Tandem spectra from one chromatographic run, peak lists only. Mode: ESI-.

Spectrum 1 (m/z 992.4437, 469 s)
strong (>30%): 95.0186 141.0160 170.9961 319.0413 494.2147 526.1171 666.0413 682.1349 712.0872 733.7637 739.8250 756.7661 806.7589 807.7771 810.2233 810.7714 839.5446 848.0477 850.3409 851.2509 861.0578 867.3124 872.9874 889.3229 893.3212 901.6950 904.4105 905.2178 907.2485 907.3924 907.5151 922.7684 923.3447 930.1769 952.2593 983.2933

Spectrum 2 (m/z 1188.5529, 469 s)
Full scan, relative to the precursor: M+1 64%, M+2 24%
strong (>30%): 141.0177 183.0372 223.0222 392.1758 399.2764 475.2004 526.3170 685.2988 698.2760 803.3378 873.3404 884.0712 895.0273 949.4426 967.4147 972.3076 980.1847 985.3920 986.8793 989.3177 992.3478 1024.4144 1050.3539 1067.2133 1083.3325 1093.3372 1096.5364 1100.2344 1104.8400 1109.2305 1114.3942 1120.5812 1126.3984 1127.1484 1128.3188 1136.9501

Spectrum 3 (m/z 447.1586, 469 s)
strong (>30%): 61.9920 201.0361 384.2541
medium (5-30%): 71.0116 72.9970 116.9247 124.0083 128.0389 151.0476 161.9831 181.0425 185.0523 193.0649 226.0419 238.0762 240.0970 241.1259 252.0888 270.0976 276.0588 282.9874 295.1506 308.0308 315.1276 326.0373 327.2182 328.0373 331.1268 332.0762 348.0123 354.0840 357.1820 385.2382 386.8589 399.9168 429.1218

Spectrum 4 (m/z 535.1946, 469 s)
strong (>30%): 61.9876 78.9213 80.9176 300.0452
medium (5-30%): 87.0073 112.0353 116.0314 131.0346 137.9853 141.0377 142.0609 155.0933 157.0068 175.0200 203.1017 218.1093 258.0024 258.1108 266.1467 269.0340 277.0777 326.0322 333.0244 338.9645 341.0115 341.2192 389.0013 394.1235 417.1143 430.1792 435.2862 453.1514 472.2946 475.1636 498.9936 499.3107

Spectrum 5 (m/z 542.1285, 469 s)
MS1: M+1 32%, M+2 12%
strong (>30%): 175.0293 193.0337 351.0600
medium (5-30%): 94.9870 98.9529 103.0384 110.0244 113.0221 115.0058 128.0405 131.0362 139.0106 145.0039 157.0015 170.9924 338.2043 356.1602 361.1609 366.0513 369.3821 376.1270 378.0782 384.2651 389.1648 394.9916 405.2601 411.2484 416.1361 421.1276 450.0843 456.2739 457.2891 464.1362 482.3279 498.1714 520.1451

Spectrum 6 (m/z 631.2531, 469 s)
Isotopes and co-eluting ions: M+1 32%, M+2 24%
strong (>30%): 61.9876 83.0117 89.0231 113.0251 122.9760 125.0354 141.0143 142.0475 161.0455 175.0293 179.0625 207.0521 230.1103 238.0003 241.0692 242.1111 245.0346 258.9739 291.0390 306.9834 311.0967 313.1052 346.1352 451.1433 466.2002 469.1664 476.0586 486.9871 502.0495 522.1566 533.1740 539.6705 549.0740 568.3660 601.6730 613.1856

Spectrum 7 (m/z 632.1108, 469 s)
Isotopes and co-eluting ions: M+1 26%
strong (>30%): 182.0138 295.0661
medium (5-30%): 72.9970 88.0157 103.0399 119.0342 124.0067 157.0227 165.9980 175.0293 218.0118 237.9982 277.8666 282.0355 298.0136 300.0525 301.9566 333.0424 342.1101 351.0495 371.0450 456.0458 467.0623 483.1554 483.8167 485.1530 499.1788 512.1253 518.2047 524.6708 528.0626 569.3514 596.3865 614.0454 614.2126 630.1368

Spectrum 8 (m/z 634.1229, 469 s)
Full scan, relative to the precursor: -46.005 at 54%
strong (>30%): 124.0051 157.0086 282.0331
medium (5-30%): 101.0228 106.9812 113.0221 131.0249 175.0219 182.0271 184.0138 208.0300 220.0354 259.0508 295.0782 315.0303 333.0424 351.0547 435.0781 458.0497 458.1880 459.1933 465.0661 467.0714 472.1725 496.1285 509.0863 529.6429 541.8273 549.0708 550.1942 569.3816 571.3618 596.4140 616.0843 632.0821 632.2269

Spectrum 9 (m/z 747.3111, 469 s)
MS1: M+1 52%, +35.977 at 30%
strong (>30%): 179.0569 183.0257 282.0237 291.0653 322.0959 364.9015 366.0406 374.9968 381.1009 395.0335 405.0932 435.0722 473.1410 482.1613 574.1936 607.0867 617.2045 619.1052 619.7137 627.0997 634.0798 634.2320 637.2190 640.2698 644.1981 654.4539 661.6348 673.2343 676.1910 678.3195 687.0621 687.8985 688.1823 691.8442 702.3221 703.3131

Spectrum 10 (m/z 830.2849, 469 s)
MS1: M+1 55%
strong (>30%): 141.0327 185.0466 281.1205 318.1107 384.1274 394.6621 404.1180 458.0768 509.4669 554.2562 567.1840 569.9988 592.0805 626.3925 631.1885 636.1304 640.1561 652.1012 658.2593 665.2183 665.9180 683.9897 689.2039 708.1888 711.2887 714.4254 729.1610 747.1091 747.3780 748.2042 749.2502 750.1082 750.2122 764.6652 770.1075 808.2764

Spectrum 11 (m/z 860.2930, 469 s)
strong (>30%): 214.0769 219.0401 244.0809 259.1639 337.0320 339.9510 366.1320 380.1139 412.0953 418.1338 461.2010 467.3053 484.1011 509.1624 529.1353 560.8828 572.9584 582.9450 718.6988 740.1614 749.1809 759.3855 762.1879 774.6771 782.2916 790.7532 791.3698 798.2873 800.0472 800.3493 802.2508 809.1876 812.1925 820.2101 820.7253 830.2298

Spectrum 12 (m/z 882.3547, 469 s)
strong (>30%): 721.2214 763.2475 781.2189 842.2791 851.2468 860.3157
medium (5-30%): 171.0181 311.0893 339.1844 348.0857 355.1134 370.0928 489.1635 517.1559 548.1952 589.2082 603.2390 609.0515 617.2848 619.1786 761.2222 762.1026 789.5010 790.7848 793.0904 795.1417 801.0054 817.2185 819.4617 821.7644 822.6025 829.4161 833.0869 838.4048 841.4758 841.7407

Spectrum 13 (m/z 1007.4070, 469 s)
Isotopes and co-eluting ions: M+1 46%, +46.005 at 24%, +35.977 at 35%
strong (>30%): 124.0051 154.0555 243.1399 281.0145 433.1368 446.1248 451.0568 458.2061 502.2605 517.1719 543.1333 573.1738 649.2549 672.1956 721.2289 882.3715 883.1815 906.2921 907.3120 916.4017 926.3064 927.2733 927.9666 929.1828 945.2556 945.7569 947.0884 948.1050 956.8572 961.1874 967.2792 967.8344 968.6739 976.8965 977.1249 983.4344

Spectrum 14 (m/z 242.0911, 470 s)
strong (>30%): 59.0146 78.9588
medium (5-30%): 61.9865 62.9651 79.9635 83.0527 122.9854 124.9836 158.9640 161.0277 168.0357 180.1078

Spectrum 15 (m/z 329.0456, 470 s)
strong (>30%): 59.0276 61.9876 78.9588 83.0501 87.0021 130.0824 141.0177 197.0709 225.1385 236.1137 257.1410 310.8985
medium (5-30%): 79.9547 81.0339 82.0720 96.9682 101.0228 102.0523 132.0920 145.0496 153.1255 154.1254 156.1031 162.0529 177.0935 200.0452 201.1458 205.1175 210.0354 233.9377 240.0383 250.9278 255.1146 268.1566 269.1170 269.2484

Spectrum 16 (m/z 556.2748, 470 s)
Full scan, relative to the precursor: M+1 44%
strong (>30%): 348.6655 413.2202 478.3212 496.3760 516.1244
medium (5-30%): 78.9601 83.0489 103.9835 124.0036 138.0101 154.0381 172.9588 175.0498 231.1348 264.9902 272.0783 293.1406 312.1735 323.3607 326.1820 327.2209 329.2067 330.0436 342.9789 383.2384 389.0818 401.0391 409.0912 423.0391 425.1169 426.1113 433.1019 436.1371 440.0933 485.1779 486.0543

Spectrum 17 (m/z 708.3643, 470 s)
strong (>30%): 41.9978 161.0455 176.0255 212.0933 215.0404 240.0862 256.0447 323.2016 325.1600 341.1725 351.1312 357.0706 360.1016 388.0928 403.7679 405.1386 413.2173 448.0862 449.1875 525.2602 527.2461 539.7360 540.2520 544.2476 550.0856 556.0841 569.9956 575.2079 583.1793 588.0253 597.6125 632.3296 648.1635 664.2656 690.2596 706.0963

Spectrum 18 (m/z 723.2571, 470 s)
strong (>30%): 59.0136 87.0100 113.0222 161.0509 175.0182 218.0056 255.0944 271.1403 291.0391 333.0374 339.0836 341.1103 359.1182 410.1294 419.0655 423.8401 428.0891 441.0726 445.1668 485.1500 522.9856 538.1276 540.1279 549.2257 560.1876 567.0269 569.2108 591.1851 595.0491 601.0494 631.7855 663.9976 669.2223 692.1439 692.7800 708.3087

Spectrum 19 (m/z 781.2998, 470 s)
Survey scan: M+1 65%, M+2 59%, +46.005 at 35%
strong (>30%): 237.0583 311.1637 500.1622 517.1657 559.1902 619.1963 721.0820 723.4462 741.1559 781.2977
medium (5-30%): 97.9560 141.0127 161.0438 205.0652 277.0895 297.1531 308.0950 329.0257 337.1249 348.1934 398.0363 447.0308 457.0038 459.0218 474.1565 529.1581 543.1891 660.8906 680.4772 693.2683 699.0563 700.2272 704.7377 721.3839 723.1666 736.7018

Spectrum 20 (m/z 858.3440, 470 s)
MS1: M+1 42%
strong (>30%): 100.0407 183.0790 298.0889 305.0022 333.0861 362.0991 434.3721 452.1260 470.0679 504.1774 517.1721 564.2128 565.5187 589.1948 592.3440 606.0728 616.6113 633.2416 636.1058 637.1943 663.7695 664.1714 693.8790 700.0115 701.4325 715.9590 721.2292 729.5483 731.1434 740.2343 750.4434 761.1992 781.1956 798.0612 814.2245 818.7421

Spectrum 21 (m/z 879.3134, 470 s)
strong (>30%): 138.9858 141.0127 202.0777 259.0193 267.0692 284.0357 314.1306 452.1529 487.0865 494.1180 511.1528 575.1776 595.4399 615.1814 656.0261 695.2085 697.8715 699.0786 718.0323 719.0156 728.2508 773.1644 782.0638 795.2648 798.7164 818.6616 819.2648 832.5235 835.3845 839.2477 839.7241 840.3024 841.2111 849.2106 852.2766 858.2686

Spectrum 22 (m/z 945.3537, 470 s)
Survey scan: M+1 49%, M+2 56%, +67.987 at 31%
strong (>30%): 154.0591 208.0949 256.0424 257.1522 259.0034 263.0129 369.0447 480.0408 502.1347 503.0862 518.1505 545.0609 551.0551 554.3754 561.4722 781.2584 796.9579 815.3277 816.6966 819.3051 824.1270 827.7255 838.2668 847.0906 853.7706 855.2248 865.2859 879.2437 884.0507 884.6399 885.0035 885.3380 900.3834 901.3198 905.7848 939.3675

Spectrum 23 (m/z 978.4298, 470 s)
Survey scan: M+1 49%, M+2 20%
strong (>30%): 890.2413 934.3221 945.3035 960.2817 969.7461
medium (5-30%): 85.0315 193.0338 200.0392 301.1831 354.1476 392.6965 576.1284 607.0038 619.1893 649.6061 649.9285 669.7641 699.0154 707.0862 719.9730 778.5270 779.2250 784.3016 888.0790 917.2444 917.6403 918.2279 918.3301 918.4834 920.2347 921.5439 923.5159 925.2847 932.4587 942.9890 946.3710

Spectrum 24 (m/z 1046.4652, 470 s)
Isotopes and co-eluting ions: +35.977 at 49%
strong (>30%): 811.1678 978.3996 986.3102 1002.2402
medium (5-30%): 59.0222 516.1116 592.2209 679.0410 683.2404 697.1403 713.2467 729.9963 737.2435 781.0581 790.0660 828.2471 836.0671 866.8947 870.2619 880.2566 884.3097 900.7630 909.2435 926.1698 930.3915 932.2785 933.8410 939.1349 945.3683 958.4014 964.3708 968.9542 974.4299 986.0101 994.4786 1006.2304

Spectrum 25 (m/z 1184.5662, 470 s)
strong (>30%): 50.0160 364.1075 622.2283 634.0801 705.2676 801.2006 860.8766 885.1165 942.2900 963.3804 989.9546 991.4673 993.6146 1002.2090 1031.5834 1041.2697 1046.3547 1048.6016 1051.3519 1064.6213 1065.2772 1084.3091 1084.5081 1094.0625 1102.5667 1123.6649 1125.0220 1130.4066 1136.3346 1165.6694 1166.8933 1181.8319

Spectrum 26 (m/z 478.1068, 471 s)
strong (>30%): 61.9887 84.0134 121.0295 124.0035 125.0197 140.0697 149.0216 172.1004 193.0395 194.0229 210.0292 223.0201 229.0307 233.0057 237.0019 244.0896 263.0378 273.0271 279.0649 284.0237 291.0269 317.8751 396.2018 415.7749 445.1695 470.1927 478.0997

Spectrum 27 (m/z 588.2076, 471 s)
strong (>30%): 61.9898 89.0245 103.0384 124.0082 129.0187 135.9672 154.0485 156.0626 160.0448 161.0437 179.0550 194.0464 217.0376 218.0097 267.0323 337.0757 351.0521 364.9739 373.2544 374.0476 378.0945 391.0911 394.0369 401.1627 440.3024 455.1368 457.1748 491.1920 492.0894 498.1149 499.1159 500.2531 506.2777 525.3598 552.0449 570.0859

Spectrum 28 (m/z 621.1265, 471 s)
strong (>30%): 59.0135 78.9638 87.0152 89.0245 125.9989 139.9949 157.0244 158.9940 160.0697 174.0360 191.0589 209.0690 240.1013 249.0923 263.0720 281.0875 321.0399 334.1820 352.0560 443.1556 445.0628 456.9855 469.1115 478.1734 478.9820 484.1753 484.8867 489.6546 491.0612 513.1465 515.1604 520.6292 521.0621 525.2697 585.1014 603.1112

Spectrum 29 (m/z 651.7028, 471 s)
strong (>30%): 44.9984 85.0276 85.9996 100.0435 130.0471 141.0177 161.0116 184.0023 244.0786 274.0521 293.0370 297.1530 303.0369 335.0612 338.0466 374.9913 430.0013 430.1442 515.1700 533.0344 536.1732 543.1430 548.0273 551.1208 554.1766 563.0114 568.1716 569.3580 571.8892 573.3553 576.7489 586.1285 597.0181 611.6761 621.1838 634.0762

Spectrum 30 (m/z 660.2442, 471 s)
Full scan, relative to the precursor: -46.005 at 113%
strong (>30%): 71.0116 143.9903 172.0580 198.0327 201.0481 202.0816 207.0157 220.0270 257.0777 259.0124 282.0307 337.0680 344.1144 370.0576 373.1322 393.1113 398.1286 420.9430 432.7011 439.2680 441.9199 452.1198 505.2632 518.1343 539.2037 563.9922 581.9579 591.0311 594.2503 595.5048 596.4208 597.3821 609.1520 640.2057 642.1379 652.1226

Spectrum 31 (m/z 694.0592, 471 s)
strong (>30%): 110.0214 125.0307 141.0160 246.0740 248.0642 250.1091 260.0198 282.9684 303.9991 313.0206 319.9757 324.1748 351.0442 353.0983 359.2246 360.1361 382.1413 395.9277 399.0826 408.9347 485.9890 518.1566 536.0040 540.1472 541.1111 559.9745 560.4468 587.9637 590.0100 597.3787 601.6729 620.0635 633.9913 650.0178 660.1932 676.0485

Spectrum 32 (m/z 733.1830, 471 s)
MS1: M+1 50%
strong (>30%): 113.0191 141.0160 200.0510 250.0647 304.0040 313.0802 333.0346 368.2512 395.9808 399.0741 409.1934 441.0872 471.1286 483.1214 484.1227 495.1148 499.1536 513.1020 516.0411 530.8207 540.6732 549.0773 557.1149 613.1959 627.2685 651.1074 652.8800 653.2140 653.8643 654.2129 654.9931 658.7280 667.7831 670.9208 694.1748 715.2106

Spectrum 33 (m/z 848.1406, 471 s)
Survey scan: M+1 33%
strong (>30%): 482.9731 513.0988 645.0150 684.0338 686.0530 733.1965 788.0248 803.2102 804.2660 830.1001 830.2944
medium (5-30%): 142.0609 157.9697 175.0256 184.0900 243.1311 294.0482 321.1079 357.0040 367.0360 383.1337 418.1452 457.1057 491.3695 495.1335 511.4385 552.1737 568.1381 608.5486 614.1359 637.8079 640.1417 650.6700 684.1771 700.0446 728.1025

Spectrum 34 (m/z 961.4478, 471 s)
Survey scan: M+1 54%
strong (>30%): 168.9660 250.9744 284.0758 452.1855 534.2582 549.0806 585.9073 605.1699 645.0150 652.8800 657.1312 665.7329 689.1042 693.6676 722.2973 728.0722 743.3303 746.1797 756.2325 765.7458 830.1770 841.1780 846.3582 848.2480 848.3504 850.4228 855.6148 859.8375 869.4822 875.1270 875.5261 901.2012 901.8426 917.3760 921.7653 952.3936

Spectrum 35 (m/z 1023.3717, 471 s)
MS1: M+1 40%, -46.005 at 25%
strong (>30%): 124.0082 214.0625 374.1482 551.3782 603.2596 674.2446 682.0101 686.6568 689.2591 699.2937 706.1520 709.0117 713.0737 760.2453 788.1984 796.9655 804.1903 829.2905 834.1985 841.5653 847.2906 903.1471 905.8859 919.3350 931.1671 933.1793 934.3860 943.2776 961.2918 961.5533 962.1721 963.2797 964.3049 969.3431 970.1877 980.1714

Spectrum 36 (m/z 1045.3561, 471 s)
strong (>30%): 825.2485 925.3613 933.0591 934.4204 937.7526 937.9548 939.1948 941.2976 953.5995 955.1581 955.4882 959.1188 965.1997 969.2731 976.0839 979.3268 980.0262 980.6862 983.3284 985.2640 996.7617 1000.3809 1005.8020 1006.9834 1009.2992 1014.3012 1015.2100 1016.3700 1017.3469 1023.1778 1023.3621 1024.4233 1025.1476 1027.2048 1027.5157 1027.8130

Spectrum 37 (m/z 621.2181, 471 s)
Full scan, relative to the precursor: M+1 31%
strong (>30%): 191.0533 251.0815 383.1175 443.1382 513.1756 603.0979
medium (5-30%): 85.0328 111.0572 115.0406 128.0358 155.0497 177.0038 203.0458 208.0645 209.0692 261.1111 265.1390 308.1099 312.1810 321.0830 326.0400 334.1026 369.1015 374.9834 404.8616 420.1422 430.1066 444.2719 457.0129 461.2285 479.0654 510.6891 517.5718 523.0950 531.3036 539.3804

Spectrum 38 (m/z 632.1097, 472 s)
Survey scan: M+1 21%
strong (>30%): 182.0120
medium (5-30%): 79.9560 87.0087 114.9999 124.0146 138.0167 169.9870 174.0250 175.0238 177.0581 183.0278 188.0582 192.0296 206.0061 238.0091 280.0002 282.0238 291.0272 333.0400 351.0576 388.0791 393.0754 431.0543 449.0536 467.0414 512.0334 514.0674 536.0630 550.0660 552.0850 569.3853 570.0763 588.1993 596.3938 614.0598 630.0808

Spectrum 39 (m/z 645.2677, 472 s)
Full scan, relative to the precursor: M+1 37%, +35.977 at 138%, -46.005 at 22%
strong (>30%): 124.0068 142.0493 157.0157 220.0251 282.0191 333.0375 435.0667 465.0906 467.0505 491.0585 503.1525 509.0803 582.2602 582.3924 591.8450 634.0980 643.2500
medium (5-30%): 61.9887 281.0971 285.9978 287.1135 445.0513 471.2693 503.3196 508.1327 510.5209 511.1053 514.1917 524.8482 525.6663 545.1858 549.0645 550.2473 554.1308 560.0781 564.2096

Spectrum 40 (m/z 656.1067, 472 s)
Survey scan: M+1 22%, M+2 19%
strong (>30%): 242.0041 304.0116 351.0497 457.0490 480.0409 531.0575 594.0658
medium (5-30%): 260.0177 286.0026 333.0272 357.0388 439.0593 455.3291 467.4029 476.0497 476.1539 489.0364 498.0400 499.9424 514.0419 518.9699 519.7417 521.2197 522.0638 523.1658 535.0613 536.0044 582.0635 582.4026 594.2440 595.3956 596.0335 596.2222 611.8574 612.0834 645.2725

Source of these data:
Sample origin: Haliotis discus hannai
Instrument: ABI Sciex 5600 TripleTOF
Acclimation: 30 °C for 62 days
Material: hepatopancreas
Treatment: 31 °C acute heat for 3 hours
Method: negative ion mode, HILIC
Run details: heat exposure: group H exposure to 31°C for 3hours; chromatography: HILIC; Acquity UPLC BEH Amide (100 x 2.1mm, 1.7µm)
Dataset: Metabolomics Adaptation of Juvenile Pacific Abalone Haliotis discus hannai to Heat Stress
